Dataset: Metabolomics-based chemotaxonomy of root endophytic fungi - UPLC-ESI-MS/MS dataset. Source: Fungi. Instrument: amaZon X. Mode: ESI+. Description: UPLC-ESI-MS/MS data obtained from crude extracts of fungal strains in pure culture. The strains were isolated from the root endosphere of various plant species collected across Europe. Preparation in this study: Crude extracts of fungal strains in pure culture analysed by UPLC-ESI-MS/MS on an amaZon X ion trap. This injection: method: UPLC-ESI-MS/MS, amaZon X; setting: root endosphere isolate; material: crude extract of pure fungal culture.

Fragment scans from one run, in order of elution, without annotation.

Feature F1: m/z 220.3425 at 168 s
133.9594,"749";
135.0534,"320";
146.1155,"520";
157.0843,"1604";
161.0733,"10000";
163.1766,"774";
178.2159,"1533";
189.9902,"1013";
198.2087,"241";
200.9826,"931";
202.1488,"5894";
203.2092,"1294";
218.1461,"453"

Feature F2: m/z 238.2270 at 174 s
118.0504,"2286";
145.0448,"259";
149.1462,"273";
161.1200,"911";
165.0845,"460";
177.0423,"345";
192.0348,"706";
195.0432,"912";
201.0841,"237";
206.0570,"10000";
208.9906,"347";
216.9908,"291";
218.9614,"559";
219.2475,"1058";
219.9562,"889";
220.2027,"778";
220.9447,"1191";
235.0215,"249"

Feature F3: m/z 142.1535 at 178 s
120.0411,"974";
124.9537,"1538";
129.0522,"10000"

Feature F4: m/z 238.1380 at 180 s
118.1205,"934";
133.1508,"699";
146.9277,"362";
161.0531,"358";
176.9281,"330";
178.0957,"495";
190.9946,"1434";
191.9724,"967";
193.0067,"677";
205.0218,"327";
206.0369,"10000";
209.1016,"484";
213.8345,"332";
219.0302,"1614";
219.2139,"397";
220.9123,"1022";
221.1220,"437"

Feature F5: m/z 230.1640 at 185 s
107.0200,"296";
127.9582,"1322";
128.0934,"210";
156.1266,"1122";
170.1332,"10000";
171.0535,"626";
180.0680,"308";
181.1241,"381";
184.0961,"508";
184.9207,"255";
194.9905,"210";
198.0781,"559";
210.1989,"298";
211.0437,"1261";
212.0655,"1570";
213.1272,"367"

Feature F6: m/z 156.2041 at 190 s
109.0837,"4539";
110.1118,"4958";
113.1155,"10000";
124.0902,"7627";
125.1156,"3545";
137.1471,"6055"

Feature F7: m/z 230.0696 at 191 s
127.9369,"947";
128.1510,"564";
145.0219,"211";
156.0571,"423";
170.1230,"10000";
171.1297,"342";
180.9988,"261";
184.0983,"316";
194.8968,"238";
198.0617,"1444";
211.0614,"434";
212.0660,"2271"

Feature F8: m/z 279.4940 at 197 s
133.1486,"835";
137.1155,"870";
153.0831,"2032";
175.1244,"1032";
180.0429,"10000";
182.0121,"1699";
191.9592,"958";
201.1805,"708";
218.9952,"2576";
219.1355,"1382";
220.0007,"2446";
221.0657,"1558";
231.9515,"961";
234.9869,"2644";
240.0186,"1033";
260.1280,"1118";
261.0784,"941";
263.2234,"2242"

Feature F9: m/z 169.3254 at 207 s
109.9907,"7349";
111.0099,"872";
123.0872,"10000";
125.8616,"1583";
128.0820,"2898";
143.1151,"5728"

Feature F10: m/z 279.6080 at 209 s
121.0035,"2817";
124.9906,"2096";
153.1315,"2448";
164.1466,"2861";
180.0412,"10000";
182.0880,"3611";
213.0382,"1744";
218.9546,"9546";
220.0370,"2795";
230.1036,"1884";
233.9571,"1749";
234.8531,"3406";
238.1781,"2184";
243.1650,"1835";
244.2102,"2615";
260.1133,"1775";
262.0659,"4146";
263.1694,"2739"

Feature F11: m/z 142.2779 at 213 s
113.9582,"2396";
115.0817,"1543";
124.9596,"10000"

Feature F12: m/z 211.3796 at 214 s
101.0531,"3333";
111.0816,"1697";
135.0527,"845";
138.0840,"1467";
150.0798,"251";
150.9904,"641";
165.1760,"508";
166.0863,"3157";
170.1633,"10000";
179.1159,"905";
183.1287,"4590";
188.9281,"1122";
191.9247,"2766";
193.1240,"5430";
193.9347,"1561";
209.7676,"2009"

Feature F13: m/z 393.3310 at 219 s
266.1273,"1504";
267.2739,"1565";
268.1344,"10000";
269.1484,"2179";
281.0056,"2847";
323.3015,"1632";
333.0742,"1920";
336.2362,"1539";
373.4374,"2281";
373.9335,"1686";
374.2073,"2637";
375.9168,"2279";
376.1547,"1531";
376.3260,"4404";
376.9949,"3132";
377.2217,"2073";
382.9657,"1981";
385.3342,"1754"

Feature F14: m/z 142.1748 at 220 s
110.7713,"3271";
115.0845,"10000"

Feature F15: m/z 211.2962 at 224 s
110.0553,"1096";
127.0308,"1674";
134.9905,"649";
138.1395,"3706";
141.1152,"1052";
150.1075,"859";
151.9905,"814";
163.0993,"629";
166.1843,"2170";
167.1690,"1273";
167.9283,"623";
170.1228,"4395";
183.1420,"10000";
190.9636,"3633";
191.2294,"533";
192.2077,"1019";
193.1017,"3074";
193.9673,"9570"

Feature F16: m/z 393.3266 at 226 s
137.1775,"2549";
198.1200,"2686";
251.1140,"2365";
267.1198,"2822";
268.1018,"10000";
269.1201,"7432";
280.0446,"2812";
309.2245,"4819";
323.2125,"2544";
351.0318,"2654";
364.1055,"3875";
364.9942,"3469";
375.0794,"5508";
375.3054,"2067";
375.7627,"2537";
376.0869,"2991";
376.2901,"2014";
377.3155,"4600"

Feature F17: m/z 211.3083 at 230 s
110.0697,"1462";
134.9592,"518";
137.1153,"1448";
138.1671,"2179";
140.9575,"563";
149.1035,"1802";
151.1752,"217";
166.0842,"2219";
170.1070,"10000";
179.0526,"277";
182.0222,"1065";
183.1448,"3616";
191.9273,"529";
193.1071,"3372";
194.0217,"2002"

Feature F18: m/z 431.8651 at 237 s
184.1614,"588";
216.0846,"1176";
283.1038,"280";
309.1266,"292";
310.1389,"305";
334.1253,"239";
340.0515,"268";
398.0486,"268";
403.0868,"357";
404.2562,"293";
406.4898,"210";
412.1544,"246";
412.3712,"351";
414.0160,"417";
415.1981,"10000";
416.1924,"864";
430.3000,"3381"

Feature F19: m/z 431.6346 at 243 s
183.9004,"721";
203.1214,"1247";
216.1142,"2678";
310.1587,"861";
331.9568,"1608";
353.1924,"928";
365.0014,"782";
369.0468,"770";
372.9802,"1113";
384.9549,"887";
398.3614,"733";
404.0535,"817";
404.2458,"812";
412.1715,"1231";
413.1927,"2191";
414.2441,"2057";
415.2077,"10000";
416.2119,"1021"

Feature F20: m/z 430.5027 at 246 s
169.1070,"1344";
193.0788,"2047";
207.0809,"2576";
209.1177,"1508";
219.1560,"1853";
234.1524,"7002";
235.0133,"1746";
249.1627,"1528";
251.1523,"2032";
267.1863,"10000";
394.2317,"2817";
398.2965,"9839";
399.2737,"2532";
412.2632,"6226";
413.1923,"1273";
414.2975,"1880";
415.2540,"2045";
428.3334,"2244"

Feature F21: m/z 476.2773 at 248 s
251.9696,"297";
253.9977,"2563";
255.9474,"605";
338.2031,"257";
371.1165,"208";
413.2166,"420";
428.8821,"245";
447.1433,"244";
457.1594,"322";
458.0505,"340";
459.2309,"10000";
460.2332,"2242";
461.2254,"254"

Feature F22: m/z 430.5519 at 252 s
185.0943,"906";
207.1530,"1506";
209.1001,"1210";
216.1203,"1499";
267.1430,"2249";
310.0678,"1311";
331.9569,"1083";
352.4304,"945";
370.3561,"1229";
371.0984,"1180";
384.2072,"3240";
394.3573,"993";
398.2564,"1763";
411.1538,"1591";
412.3206,"10000";
413.2121,"2278";
414.0991,"1218";
415.1683,"2798"

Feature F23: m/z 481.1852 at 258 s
260.1121,"298";
288.0486,"461";
293.0889,"491";
301.0097,"1461";
302.0144,"2408";
303.0449,"10000";
304.0866,"1697";
319.0284,"876";
320.0335,"2302";
321.0523,"544";
417.0546,"464";
427.0684,"807";
428.1913,"351";
445.0208,"1006";
446.0865,"501";
463.0613,"3071";
464.0981,"674";
465.1259,"314"

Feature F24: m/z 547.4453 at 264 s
177.0933,"3591";
309.1500,"4460";
312.1706,"3538";
415.2530,"4216";
460.1439,"5317";
472.3112,"3020";
483.0940,"3191";
484.1036,"3684";
501.2015,"3862";
503.2108,"10000";
504.1457,"3477";
514.0367,"3066";
518.0830,"3743";
528.2956,"8340";
529.2034,"4358";
530.2505,"4021";
530.8881,"2957";
531.1157,"4329"

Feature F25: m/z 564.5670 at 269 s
282.0427,"401";
322.2524,"1328";
340.2864,"403";
435.3111,"2947";
491.6801,"481";
500.0216,"510";
502.1026,"450";
503.0197,"566";
503.3323,"426";
503.9303,"395";
504.2063,"430";
517.0309,"424";
545.0291,"1202";
545.8740,"666";
546.2723,"662";
547.2332,"10000";
548.3381,"9312";
549.2338,"558"

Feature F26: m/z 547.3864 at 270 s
229.9592,"2323";
370.1407,"1946";
458.1097,"3040";
466.4955,"2299";
478.1111,"3293";
482.9224,"4014";
483.2350,"2124";
484.0602,"4548";
485.0912,"3218";
485.9642,"2354";
487.1843,"2947";
498.8974,"1979";
500.1699,"2644";
527.8889,"2188";
528.2850,"10000";
529.1703,"9546";
530.0222,"2578";
531.0916,"5259"

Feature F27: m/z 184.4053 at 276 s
124.0865,"478";
128.0603,"3394";
142.0829,"10000";
143.0919,"537";
166.0795,"780"

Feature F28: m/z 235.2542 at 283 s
132.9908,"356";
161.0592,"733";
165.0634,"403";
175.1929,"333";
176.0216,"472";
177.0770,"3862";
178.1210,"757";
187.0499,"280";
189.1071,"325";
189.9677,"728";
191.0516,"10000";
192.0437,"737";
193.0552,"811";
205.1131,"756";
207.0539,"436";
216.1454,"431";
217.1169,"1810";
218.0810,"845"

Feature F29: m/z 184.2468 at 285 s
124.1105,"870";
128.0959,"1726";
142.0848,"10000";
154.9462,"323";
166.0683,"574"

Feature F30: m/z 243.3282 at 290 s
151.8971,"605";
168.0509,"6880";
169.0801,"818";
170.0726,"1294";
172.0743,"2474";
173.0952,"660";
186.0057,"10000";
187.0204,"968";
188.1367,"2328";
199.9647,"1083";
201.0407,"652";
213.0187,"501";
216.0390,"4219";
224.1426,"649";
225.0206,"3079";
225.9595,"688";
229.1222,"584";
233.1163,"993"

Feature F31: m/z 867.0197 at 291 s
412.2124,"233";
413.3927,"206";
414.3228,"467";
704.2559,"240";
720.4368,"636";
721.3626,"667";
722.3797,"1969";
723.4352,"412";
846.8851,"211";
850.4406,"10000";
851.3926,"245"

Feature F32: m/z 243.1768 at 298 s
168.0356,"9590";
169.0549,"1274";
170.0396,"3174";
186.0413,"10000";
186.8022,"201";
187.0485,"823";
188.0225,"2018";
224.1690,"208"

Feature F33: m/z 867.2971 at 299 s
704.3397,"279";
722.4098,"987";
850.4580,"10000";
851.4241,"2391";
864.4230,"260";
865.4534,"358"

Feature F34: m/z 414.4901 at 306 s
133.1483,"1462";
145.0869,"3521";
155.0599,"1241";
157.0533,"1731";
159.1285,"1547";
187.1331,"1193";
197.1197,"1237";
211.0938,"1199";
253.1534,"3181";
266.0988,"1550";
343.2350,"3860";
344.3049,"1271";
396.2882,"10000";
397.3506,"4597";
398.2479,"3655";
399.2942,"4504";
400.3620,"1407";
412.2322,"4480"

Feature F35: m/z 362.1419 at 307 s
304.1033,"570";
316.0807,"385";
318.0577,"288";
319.0963,"5342";
320.0524,"844";
343.0486,"248";
344.0923,"10000";
345.0770,"1951";
346.0715,"277"

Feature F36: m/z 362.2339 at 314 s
147.1157,"357";
263.9594,"335";
268.9836,"330";
284.0521,"485";
299.1727,"331";
303.1161,"623";
317.0909,"550";
317.9326,"483";
319.0570,"4963";
320.0974,"1765";
331.0713,"378";
332.0221,"595";
333.0139,"411";
342.2588,"613";
343.0679,"1251";
344.0665,"10000";
345.0847,"2610";
347.2092,"340"

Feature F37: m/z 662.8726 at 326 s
341.0447,"9263";
342.0508,"3667";
343.0403,"10000";
344.0428,"1699";
345.0084,"293";
607.2814,"261";
642.9265,"319"

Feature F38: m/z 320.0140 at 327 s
242.9554,"218";
261.0482,"1498";
262.9847,"584";
264.0726,"229";
272.0703,"781";
273.0095,"469";
276.9773,"317";
301.0464,"10000";
302.0406,"1825";
303.0453,"261";
304.0363,"1046"

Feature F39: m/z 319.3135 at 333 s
261.1069,"262";
263.0139,"632";
272.0309,"1021";
273.0522,"669";
277.0475,"403";
301.0284,"10000";
302.0495,"1703";
303.9804,"881"

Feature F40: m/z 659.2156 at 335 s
319.0074,"591";
340.9996,"10000";
341.9756,"1014";
511.2943,"790";
543.7631,"571";
545.1131,"690";
557.1262,"565";
594.9746,"466";
618.2155,"496";
626.7719,"645";
639.8898,"1133";
640.2772,"1058";
640.7743,"767";
641.0305,"856";
641.2076,"582";
641.8141,"679";
643.0394,"984";
657.3091,"1060"

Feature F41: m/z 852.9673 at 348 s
366.2398,"536";
398.3283,"3243";
399.3627,"2142";
706.4505,"8955";
707.4432,"10000";
708.4488,"4387"

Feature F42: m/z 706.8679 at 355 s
366.3826,"418";
380.1865,"1015";
381.2720,"518";
398.3816,"5578";
399.3586,"2528";
560.3203,"9083";
561.3356,"10000";
562.3416,"2080";
664.8967,"524";
688.3331,"1495";
689.3653,"546"

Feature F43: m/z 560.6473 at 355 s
255.3031,"396";
333.8970,"511";
367.2550,"691";
380.2971,"2526";
381.2670,"1074";
398.2742,"10000";
399.3441,"4747";
400.2430,"1241";
415.0853,"598";
449.8096,"457";
455.0223,"387";
499.8982,"537";
521.5049,"502";
535.2302,"508";
541.1449,"953";
542.2208,"1259";
543.0897,"385";
545.8658,"400"

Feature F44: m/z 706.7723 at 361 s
380.3691,"1127";
381.2588,"318";
398.3329,"4207";
399.3065,"2449";
495.0350,"420";
528.6191,"430";
560.3486,"10000";
561.3390,"7908";
562.3242,"2691";
563.3309,"339";
634.0312,"308";
645.1326,"317";
658.6792,"391";
661.7848,"302";
687.2398,"350";
688.4174,"366";
690.1964,"486";
704.4634,"616"

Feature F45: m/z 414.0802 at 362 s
126.1451,"331";
251.1771,"498";
256.1774,"550";
269.2124,"450";
279.2405,"345";
281.1158,"318";
286.0533,"289";
344.4284,"354";
368.3031,"302";
382.2566,"1040";
394.2160,"1721";
395.2119,"1142";
396.2733,"10000";
396.9435,"300";
397.3005,"2432";
398.3889,"2209";
399.3446,"359";
412.2430,"2219"

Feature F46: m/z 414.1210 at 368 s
150.0940,"237";
204.1870,"206";
267.1222,"218";
382.2287,"358";
383.2811,"432";
394.2094,"233";
395.2115,"262";
396.3107,"4285";
397.2397,"1167";
398.3098,"208";
412.2666,"10000"

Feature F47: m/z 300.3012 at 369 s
188.1781,"446";
227.0421,"408";
241.0436,"2123";
242.0718,"1522";
243.0747,"407";
255.0253,"404";
255.1715,"329";
256.0209,"445";
256.9841,"438";
258.0381,"455";
271.0553,"10000";
272.0183,"4263";
273.0836,"547";
281.0020,"453";
281.2400,"385";
282.1237,"522";
283.0988,"1462";
285.0264,"300"

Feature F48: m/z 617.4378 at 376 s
319.0491,"479";
366.0039,"252";
368.1399,"314";
384.1012,"578";
385.0656,"319";
547.0446,"3586";
548.0326,"911";
557.0861,"403";
558.0255,"336";
573.1634,"230";
575.0472,"10000";
576.0206,"3611";
577.0413,"350";
589.0697,"225";
598.1344,"293";
599.0347,"475";
600.0383,"1016";
601.0537,"768"

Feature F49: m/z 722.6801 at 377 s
204.0908,"1526";
251.0459,"706";
416.4605,"515";
576.3514,"945";
637.3555,"1006";
660.2982,"608";
675.1557,"508";
676.3499,"686";
679.1288,"585";
690.4122,"7163";
691.2828,"2056";
696.6158,"522";
703.0754,"841";
704.3544,"10000";
705.3429,"3621";
705.5179,"734";
711.6782,"588";
720.4703,"2075"

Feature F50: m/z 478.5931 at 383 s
380.3352,"10000";
381.2964,"3293";
382.2867,"623";
398.3178,"5845";
399.3295,"1648";
400.2995,"364"

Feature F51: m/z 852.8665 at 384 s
380.3599,"463";
388.0723,"766";
398.3167,"3017";
399.2988,"1753";
706.3983,"9304";
707.4310,"10000";
708.4496,"5203";
786.8970,"453";
849.7030,"563";
850.5889,"3330"

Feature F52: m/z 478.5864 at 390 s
378.1984,"232";
379.3239,"751";
380.3254,"10000";
381.3321,"2864";
382.2735,"679";
397.3384,"324";
398.2967,"4978";
399.2907,"1639";
400.3466,"652";
417.0609,"534";
417.3133,"368";
419.1550,"242";
420.0496,"212";
435.1898,"219";
437.2564,"202";
443.2166,"305";
459.1917,"1495";
460.2268,"905"

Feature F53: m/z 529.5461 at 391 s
285.0937,"1021";
355.1570,"714";
356.1781,"1620";
367.1651,"435";
368.2001,"906";
440.2464,"336";
441.1951,"10000";
442.2113,"2367";
443.2335,"352";
457.1906,"681";
458.2047,"2671";
459.1539,"497";
460.2307,"219";
510.2630,"4053";
511.2795,"782";
512.0114,"284";
512.2950,"482"

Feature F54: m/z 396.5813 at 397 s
131.1053,"1292";
143.0969,"1084";
145.1503,"1096";
150.1211,"2964";
152.1601,"4087";
157.1128,"4531";
159.1474,"1069";
162.1269,"1289";
164.1235,"4343";
165.1836,"1293";
166.1385,"10000";
167.2156,"1108";
171.1107,"2881";
178.1624,"1301";
213.1194,"1584";
253.2113,"1281";
325.2974,"1392";
381.2694,"1377"

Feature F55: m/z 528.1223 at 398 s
273.1024,"706";
285.0829,"400";
301.0698,"1262";
319.0328,"601";
355.1472,"1962";
367.2433,"942";
412.3291,"395";
423.2306,"739";
439.1833,"896";
441.2086,"10000";
442.2192,"2563";
457.2935,"3218";
458.2029,"649";
459.2423,"826";
504.0842,"384";
509.2177,"4360";
510.1163,"509";
511.2010,"352"

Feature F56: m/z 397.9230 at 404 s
116.0785,"3450";
128.1398,"5176";
142.1269,"3835";
143.0843,"6689";
154.9287,"3181";
157.0465,"8066";
159.0869,"5483";
171.1183,"5967";
185.1382,"4009";
225.0746,"3735";
252.9388,"3103";
253.1929,"5093";
327.2480,"10000";
354.2298,"3955";
368.2842,"3186";
382.1916,"3110";
383.2892,"5322";
396.2303,"9385"

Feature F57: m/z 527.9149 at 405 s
337.2664,"912";
355.0488,"2499";
439.2720,"1393";
440.1479,"795";
441.2414,"10000";
442.1914,"2622";
446.8343,"793";
457.2259,"3513";
461.3041,"924";
468.1780,"2494";
486.9107,"1079";
508.2537,"1304";
509.2017,"3503";
509.4138,"881";
510.1862,"4026";
511.2166,"1851";
512.2853,"897";
518.1156,"964"

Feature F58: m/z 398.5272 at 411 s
131.0677,"2013";
141.0677,"1964";
157.1522,"4768";
159.1370,"2749";
171.1763,"1663";
197.2335,"1721";
211.1260,"2886";
225.1292,"2212";
253.1619,"4065";
327.3098,"4666";
368.1513,"5054";
369.0657,"2323";
379.3243,"1725";
380.3983,"2749";
381.1661,"1790";
382.1862,"2896";
383.2756,"3179";
396.3203,"10000"

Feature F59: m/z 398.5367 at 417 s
117.1521,"632";
131.0379,"626";
145.0807,"817";
157.0778,"1225";
197.1940,"1367";
225.1526,"897";
253.1207,"887";
300.1616,"621";
327.2343,"1140";
335.1346,"632";
339.0467,"929";
368.1653,"10000";
369.1767,"2971";
379.3007,"961";
380.0199,"668";
380.2209,"1467";
381.0540,"1417";
383.3104,"1254"

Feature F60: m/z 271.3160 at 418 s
110.9881,"1078";
119.1147,"577";
126.0372,"1467";
127.1108,"1897";
137.0218,"2129";
138.9900,"557";
157.1718,"1012";
186.2017,"4878";
196.1157,"2278";
214.2360,"1832";
215.0443,"710";
227.1459,"724";
232.0211,"830";
238.9884,"10000";
248.9276,"3459";
253.1054,"3892";
254.1794,"1543";
256.1148,"570"

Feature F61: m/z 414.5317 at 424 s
136.1759,"300";
150.1316,"10000";
151.1667,"685";
157.1818,"433";
176.1178,"321";
178.1162,"473";
191.1645,"484";
204.1685,"8608";
205.2246,"1250";
253.1428,"558";
272.1905,"277";
354.2725,"314";
368.2546,"463";
382.2809,"5264";
383.2773,"2213";
396.2942,"7422";
397.3261,"3247";
398.3002,"530"

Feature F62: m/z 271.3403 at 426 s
168.1405,"1660";
186.2381,"1537";
196.1247,"1136";
202.0824,"1559";
205.0218,"1414";
211.1154,"1077";
212.1307,"1381";
225.1786,"1553";
230.0450,"976";
231.1158,"1572";
234.2357,"1964";
235.1608,"1697";
238.9703,"10000";
240.0461,"1493";
249.0863,"2502";
252.9963,"890";
255.8977,"849";
269.7092,"904"

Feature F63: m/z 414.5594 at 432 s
150.1234,"9087";
151.1236,"818";
157.0893,"455";
176.1043,"373";
191.1005,"508";
197.1534,"328";
204.1576,"6548";
205.1707,"1139";
253.1910,"508";
254.2426,"425";
354.2047,"411";
368.1433,"451";
382.3260,"5503";
383.3002,"1393";
384.2838,"474";
395.1317,"975";
396.2957,"10000";
397.3089,"3545"

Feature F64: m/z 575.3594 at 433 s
244.1069,"1488";
479.0187,"1002";
493.0084,"1696";
514.0473,"2017";
515.0582,"3594";
516.1389,"1951";
517.0721,"8867";
518.0211,"3125";
531.0867,"904";
531.9960,"1394";
533.0738,"2566";
539.0942,"850";
556.1053,"10000";
557.0500,"7998";
558.0791,"3518";
559.0823,"3123";
560.1034,"851";
567.2495,"760"

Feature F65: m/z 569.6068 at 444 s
353.1918,"1409";
354.1482,"244";
509.2744,"10000";
510.2398,"3059";
511.2627,"470"

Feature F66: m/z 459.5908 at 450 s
234.1255,"544";
259.1684,"424";
276.1687,"231";
277.1649,"10000";
278.1995,"2274";
279.1569,"406";
359.1772,"615";
386.2429,"233";
397.2889,"231";
399.0742,"244";
405.2632,"221";
406.1829,"236";
423.2628,"648";
425.2502,"208";
440.2140,"632";
441.2738,"3616";
442.2668,"940";
443.2808,"699"

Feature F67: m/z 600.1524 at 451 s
319.1032,"2260";
350.0840,"2568";
352.0607,"6309";
367.8377,"2345";
368.1041,"10000";
369.0625,"1910";
436.1055,"5684";
532.1373,"1927";
556.0869,"1964";
557.0571,"2345";
558.0355,"2422";
559.0217,"2408";
580.9955,"4961";
581.2507,"2214";
582.0790,"4722";
583.0812,"4243";
584.0540,"4678";
598.3389,"5942"

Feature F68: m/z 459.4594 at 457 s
277.1765,"10000";
278.1691,"1407";
299.1302,"898";
359.1931,"4690";
360.2052,"3323";
361.2417,"671";
405.2465,"800";
412.2622,"684";
422.2866,"711";
423.2683,"2218";
424.3121,"677";
425.2651,"1248";
426.3170,"931";
430.1105,"599";
440.2258,"3179";
441.2215,"7783";
442.2326,"2435";
443.2208,"1569"

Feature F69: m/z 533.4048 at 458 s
426.2513,"1321";
459.9988,"1149";
472.9842,"3252";
474.0554,"1165";
475.0357,"4504";
476.0511,"1437";
488.0474,"3213";
489.0381,"1538";
490.0183,"1655";
491.0154,"2229";
503.0479,"4055";
503.9886,"1323";
505.0883,"6357";
506.0682,"1926";
515.0557,"4165";
515.9833,"1832";
517.1562,"10000";
518.0881,"3525"

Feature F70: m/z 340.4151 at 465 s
130.1123,"2603";
155.1019,"1158";
199.1815,"2194";
211.1657,"10000";
212.1620,"1587";
249.1532,"1014";
251.1736,"2612";
253.1595,"2443";
277.1098,"1180";
279.1659,"2930";
294.1436,"2158";
295.1381,"1509";
304.1619,"1082";
305.1314,"3625";
310.1368,"2673";
311.1146,"1920";
322.1410,"4631";
323.1355,"3174"

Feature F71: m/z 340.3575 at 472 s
130.0849,"3064";
199.1189,"2120";
211.1444,"10000";
212.1688,"2739";
241.2023,"2151";
251.1546,"2925";
253.1478,"2461";
277.1326,"1600";
279.1245,"3340";
281.1354,"2059";
292.1215,"2382";
294.1882,"2303";
295.1494,"2917";
305.1377,"3303";
310.1459,"4446";
311.1227,"3413";
322.1690,"5508";
323.1221,"3430"

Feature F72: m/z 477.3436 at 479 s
277.1668,"545";
294.2348,"476";
325.2283,"2119";
343.1602,"1769";
363.2773,"2678";
364.2284,"562";
378.0740,"1810";
415.2868,"776";
417.2205,"900";
422.1965,"471";
432.0378,"701";
440.2469,"928";
441.2547,"1562";
442.1980,"689";
458.2652,"2549";
459.2602,"10000";
460.2545,"3677";
461.2574,"2042"

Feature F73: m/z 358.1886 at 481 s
153.1541,"680";
170.0712,"1919";
171.1084,"1075";
186.2338,"1442";
240.2357,"1609";
281.1351,"763";
290.1722,"376";
292.1472,"3269";
293.2018,"400";
310.1933,"456";
312.1155,"374";
314.1957,"1348";
322.1420,"594";
330.1734,"1918";
338.1536,"378";
339.1299,"508";
340.1327,"10000";
341.1446,"874"

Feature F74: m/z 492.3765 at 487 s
191.9854,"5259";
217.9852,"4165";
247.0173,"7759";
270.0150,"1750";
336.0961,"1663";
337.1282,"1897";
354.0547,"2639";
408.1345,"3411";
444.0396,"2500";
444.9990,"2053";
447.0131,"3850";
448.0489,"2228";
462.0837,"4124";
473.0670,"7666";
474.1736,"7842";
475.1979,"2527";
476.1463,"10000";
476.9912,"1672"
